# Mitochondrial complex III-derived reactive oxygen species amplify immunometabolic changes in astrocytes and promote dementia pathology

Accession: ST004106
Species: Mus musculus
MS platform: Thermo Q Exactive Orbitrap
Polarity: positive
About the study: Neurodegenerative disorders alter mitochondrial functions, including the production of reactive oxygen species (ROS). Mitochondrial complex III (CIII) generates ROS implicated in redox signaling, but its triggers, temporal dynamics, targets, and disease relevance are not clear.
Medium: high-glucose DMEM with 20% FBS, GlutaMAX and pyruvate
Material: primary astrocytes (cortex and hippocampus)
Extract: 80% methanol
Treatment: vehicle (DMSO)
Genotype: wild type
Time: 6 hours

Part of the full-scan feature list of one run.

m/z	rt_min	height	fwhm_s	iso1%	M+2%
209.052	7.13	4.4e4	16	-	-
750.541	7.13	3.9e4	11	-	-
373.181	7.15	3.2e5	17	30	15
202.107	7.15	1.9e5	13	-	-
395.163	7.15	1.3e5	16	-	-
264.081	7.15	8.2e4	13	-	-
302.108	7.15	7.7e4	10	-	-
225.020	7.15	7.0e4	13	-	-
225.038	7.15	6.2e4	11	-	-
380.083	7.15	5.5e4	7	-	-
112.076	7.15	4.5e4	17	-	-
531.162	7.15	4.2e4	6	-	-
129.065	7.15	4.1e4	15	-	-
378.085	7.17	1.5e5	13	-	-
306.028	7.17	6.2e4	11	-	-
182.032	7.17	5.6e4	10	-	-
267.031	7.17	4.8e4	7	-	-
185.165	7.17	4.0e4	74	-	-
294.114	7.19	1.2e5	31	28	-
332.096	7.19	7.0e4	15	-	-
89.060	7.19	5.8e4	7	-	-
357.099	7.19	5.5e4	29	-	-
336.075	7.19	5.4e4	10	-	-
220.106	7.19	5.0e4	10	-	-
338.104	7.19	4.9e4	7	-	-
140.107	7.19	4.3e4	63	-	-
137.046	7.21	5.1e5	19	-	-
307.043	7.21	2.0e5	13	-	-
336.125	7.21	1.4e5	37	-	-
258.073	7.21	9.7e4	19	-	-
337.109	7.21	3.9e4	21	-	-
291.069	7.23	5.2e5	13	13	-
389.150	7.23	1.7e5	32	25	-
279.098	7.23	1.2e5	40	-	-
327.140	7.23	9.9e4	11	-	-
132.085	7.23	6.7e4	12	-	-
448.175	7.23	5.2e4	13	-	-
379.087	7.23	5.0e4	31	-	-
405.156	7.23	4.6e4	16	-	-
238.071	7.23	4.5e4	7	-	-
146.980	7.25	3.7e5	5	-	-
199.001	7.25	2.2e5	138	-	-
269.087	7.25	2.0e5	15	-	-
451.138	7.25	6.9e4	32	-	-
220.069	7.25	6.2e4	13	-	-
165.060	7.25	5.8e4	17	-	-
429.156	7.25	5.6e4	15	-	-
580.240	7.25	5.1e4	13	-	-
602.235	7.25	4.9e4	17	-	-
404.179	7.25	4.9e4	7	-	-
550.194	7.25	3.9e4	19	-	-
180.076	7.27	1.6e5	11	-	-
520.232	7.27	1.5e5	13	-	-
403.177	7.27	9.7e4	18	39	-
380.114	7.27	9.6e4	34	-	-
449.159	7.27	8.8e4	20	-	-
383.142	7.27	6.9e4	11	-	-
337.176	7.27	6.2e4	13	-	-
178.108	7.27	5.6e4	49	-	-
216.089	7.27	4.6e4	13	-	-
787.601	7.27	4.2e4	37	-	-
812.610	7.27	3.9e4	18	-	-
174.123	7.29	2.1e5	15	-	-
132.111	7.29	2.0e5	10	-	-
438.229	7.29	1.9e5	10	-	-
274.113	7.29	1.7e5	17	-	-
117.113	7.29	1.3e5	79	-	-
350.712	7.29	1.2e5	9	60	-
498.250	7.29	1.2e5	12	41	-
250.050	7.29	1.1e5	16	-	-
349.176	7.29	8.5e4	16	-	-
199.084	7.29	8.2e4	9	-	-
80.049	7.29	8.2e4	22	-	-
337.677	7.29	5.5e4	11	-	-
782.408	7.29	5.5e4	10	-	-
350.171	7.29	5.2e4	12	-	-
438.242	7.31	4.2e5	12	24	11
132.110	7.31	4.0e5	11	15	64
427.245	7.31	2.3e5	10	-	-
367.168	7.31	2.2e5	15	30	-
427.745	7.31	2.2e5	7	67	-
439.229	7.31	2.2e5	7	65	-
138.066	7.31	2.0e5	12	-	-
700.418	7.31	1.9e5	10	71	49
460.224	7.31	1.7e5	12	31	-
382.210	7.31	1.7e5	10	-	-
132.114	7.31	1.6e5	10	-	-
382.712	7.31	1.5e5	10	60	-
361.697	7.31	1.0e5	9	-	-
427.177	7.31	1.0e5	12	35	33
622.299	7.31	8.8e4	6	72	-
521.234	7.31	8.7e4	12	-	-
362.197	7.31	8.4e4	6	74	-
293.074	7.31	7.2e4	21	-	-
515.768	7.31	6.8e4	5	-	-
156.077	7.31	6.7e4	15	-	-
515.269	7.31	6.6e4	8	-	-
474.250	7.31	5.9e4	12	-	-
673.308	7.31	5.0e4	9	-	-
634.291	7.31	4.9e4	6	-	-
514.768	7.31	4.6e4	8	-	-
136.112	7.31	4.5e4	35	-	-
172.116	7.31	4.0e4	12	-	-
236.074	7.33	2.7e5	37	-	-
438.730	7.33	2.2e5	10	-	-
591.305	7.33	1.9e5	12	-	-
516.261	7.33	1.2e5	12	36	30
592.307	7.33	1.2e5	11	51	-
257.123	7.33	9.4e4	18	-	-
569.323	7.33	9.0e4	10	43	-
285.165	7.33	8.1e4	12	-	-
382.094	7.33	8.1e4	33	-	-
115.075	7.33	6.1e4	12	-	-
87.093	7.33	6.0e4	11	-	-
587.751	7.33	5.7e4	7	111	-
355.119	7.33	5.2e4	22	-	-
875.462	7.33	5.1e4	5	-	-
239.111	7.33	5.1e4	10	-	-
222.079	7.33	5.0e4	7	-	-
307.147	7.33	4.9e4	12	-	-
405.124	7.33	4.6e4	15	-	-
591.806	7.33	4.5e4	6	-	-
198.097	7.33	4.5e4	9	-	-
629.344	7.33	4.5e4	9	-	-
112.087	7.35	1.3e5	105	-	-
86.100	7.35	8.8e4	10	-	-
140.082	7.35	7.5e4	28	-	-
125.082	7.35	4.9e4	64	-	-
82.065	7.35	4.8e4	7	-	-
522.231	7.35	4.7e4	11	-	-
273.129	7.35	4.5e4	15	-	-
178.053	7.35	4.3e4	9	-	-
544.345	7.35	4.0e4	13	-	-
156.102	7.35	4.0e4	39	-	-
86.093	7.37	1.1e5	16	-	-
95.044	7.37	4.0e4	28	-	-
407.223	7.39	1.9e5	10	27	-
407.148	7.39	4.3e4	16	-	-
165.043	7.41	1.3e5	43	-	-
130.050	7.41	1.2e5	15	-	-
104.992	7.41	1.2e5	152	-	-
489.213	7.41	8.3e4	9	48	-
196.004	7.41	6.9e4	42	-	-
276.129	7.41	5.5e4	12	-	-
429.205	7.41	5.1e4	7	-	-
450.160	7.41	5.1e4	9	-	-
336.075	7.41	4.5e4	14	-	-
318.077	7.44	1.7e5	15	19	-
317.155	7.44	8.2e4	11	-	-
416.212	7.44	7.8e4	11	-	-
153.090	7.44	6.9e4	43	-	-
491.192	7.44	5.6e4	11	49	-
358.131	7.44	5.6e4	10	-	-
336.149	7.44	5.4e4	10	-	-
165.039	7.44	4.8e4	15	-	-
100.050	7.44	4.4e4	20	-	-
706.536	7.44	4.3e4	28	-	-
146.081	7.46	4.3e5	12	8	-
168.063	7.46	1.5e5	10	-	-
96.064	7.46	3.9e4	52	-	-
86.060	7.48	1.8e5	20	-	-
160.108	7.48	1.3e5	11	-	-
418.140	7.48	6.1e4	10	-	-
376.130	7.48	4.1e4	10	-	-
440.122	7.48	4.0e4	9	-	-
244.066	7.48	4.0e4	20	-	-
138.055	7.50	2.2e5	16	-	-
165.044	7.50	1.5e5	26	-	-
246.082	7.50	1.4e5	13	-	-
460.088	7.50	4.3e4	9	-	-
332.031	7.50	4.2e4	6	-	-
227.037	7.52	2.1e5	10	-	-
128.953	7.52	4.5e4	50	-	-
178.086	7.54	3.7e5	13	10	-
479.120	7.54	4.6e4	16	-	-
247.003	7.56	2.4e5	45	-	-
329.005	7.56	5.4e4	50	-	-
226.085	7.56	5.0e4	58	-	-
369.049	7.56	4.2e4	10	-	-
90.091	7.58	3.6e5	16	-	-
306.028	7.58	1.4e5	24	22	27
348.038	7.58	1.1e5	26	34	31
199.041	7.58	8.1e4	29	-	-
207.028	7.58	7.1e4	39	-	-
313.000	7.58	5.7e4	28	-	-
432.008	7.58	5.6e4	21	-	-
206.087	7.58	5.4e4	19	-	-
349.124	7.58	3.9e4	11	-	-
225.020	7.60	1.1e5	25	-	-
245.160	7.60	8.5e4	14	-	-
350.018	7.60	6.6e4	24	-	-
269.010	7.60	5.0e4	25	-	-
330.973	7.60	4.4e4	14	-	-
205.085	7.60	4.4e4	18	-	-
264.017	7.60	4.2e4	23	-	-
328.138	7.62	3.0e5	15	21	-
181.031	7.62	5.6e4	13	-	-
183.028	7.62	3.9e4	29	-	-
210.100	7.64	2.9e5	57	-	-
170.117	7.64	1.9e5	11	-	-
